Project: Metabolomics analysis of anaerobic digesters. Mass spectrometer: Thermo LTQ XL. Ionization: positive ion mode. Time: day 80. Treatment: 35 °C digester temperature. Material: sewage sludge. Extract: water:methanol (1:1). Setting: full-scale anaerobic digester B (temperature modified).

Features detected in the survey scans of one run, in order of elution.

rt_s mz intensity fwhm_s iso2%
596 286.099 1.8e4 12 -
596 164.116 1.7e4 9 -
596 105.042 1.7e4 17 -
596 310.092 1.4e4 22 -
596 286.129 1.3e4 7 -
596 327.029 9.3e3 13 -
596 180.987 8.2e3 8 -
597 224.070 3.4e4 15 -
597 247.057 1.9e4 8 -
598 609.176 2.1e4 26 -
598 307.043 1.2e4 14 -
599 165.109 2.2e5 6 -
599 263.178 8.6e4 4 -
599 281.189 4.9e4 4 -
599 449.217 3.9e4 4 -
599 118.084 8.9e3 7 -
600 165.113 3.0e5 12 -
600 342.027 2.5e4 5 -
601 343.023 2.1e4 9 -
601 330.150 1.2e4 5 -
602 458.347 3.2e4 9 -
602 146.093 2.7e4 9 -
602 320.074 2.2e4 11 -
602 401.036 1.6e4 4 -
602 361.120 1.3e4 19 -
602 144.982 1.3e4 4 -
602 194.591 1.0e4 68 -
602 77.071 8.9e3 25 -
603 279.159 1.8e4 52 -
604 622.154 4.4e5 10 11
604 605.127 3.1e5 10 15
604 304.063 5.2e4 12 -
604 307.059 2.5e4 15 -
604 370.294 2.2e4 7 -
604 630.669 1.4e4 7 -
604 82.096 9.9e3 8 -
604 270.094 9.0e3 8 -
605 320.103 6.9e4 13 -
605 303.052 5.7e4 11 -
605 303.085 5.6e4 18 -
605 303.043 3.6e4 10 -
605 320.111 2.4e4 17 -
605 303.107 2.3e4 5 -
605 303.034 2.3e4 11 -
605 320.077 2.1e4 11 -
605 303.027 1.9e4 6 -
605 622.655 1.4e4 6 -
605 320.122 1.1e4 4 -
606 303.075 1.4e5 11 -
606 303.058 1.2e5 5 -
606 268.103 6.2e4 28 -
606 286.106 3.1e4 26 -
606 286.121 2.9e4 6 -
607 303.055 7.5e4 9 -
607 303.081 5.0e4 17 -
607 321.090 3.8e4 14 -
607 320.081 3.2e4 15 -
607 302.992 3.1e4 10 -
607 303.093 2.8e4 16 -
607 625.153 1.4e4 10 -
607 269.102 1.2e4 13 -
607 362.104 1.2e4 15 -
608 303.060 1.7e5 15 -
608 320.085 6.5e4 8 -
608 288.117 2.9e4 21 -
608 502.373 2.4e4 23 -
608 303.039 2.3e4 12 -
608 307.067 1.4e4 23 -
609 303.078 9.9e4 12 -
609 451.065 1.2e4 7 -
610 165.109 1.3e5 6 -
610 74.096 3.4e4 6 -
610 320.114 2.2e4 11 -
610 302.992 1.8e4 7 -
610 201.026 8.4e3 4 -
611 320.105 3.8e4 13 -
611 401.036 1.6e4 5 -
612 268.099 2.4e4 4 -
613 268.097 3.8e4 14 -
613 197.059 3.0e4 13 -
613 320.107 1.5e4 11 -
613 537.676 9.6e3 12 -
614 189.123 2.8e4 11 -
614 330.151 1.8e4 19 -
614 286.126 1.6e4 5 -
615 60.044 3.3e5 10 -
615 414.321 2.3e4 20 -
615 370.295 2.0e4 14 -
615 229.154 1.8e4 11 -
615 286.098 1.4e4 16 -
616 303.052 3.1e4 8 -
616 546.399 1.8e4 26 -
616 305.047 9.9e3 6 -
617 303.060 1.0e5 8 -
617 146.093 2.6e4 5 -
617 301.052 1.3e4 8 -
617 146.099 9.1e3 9 -
617 201.216 8.5e3 4 -
618 382.041 2.0e4 28 -
618 222.112 1.8e4 14 -
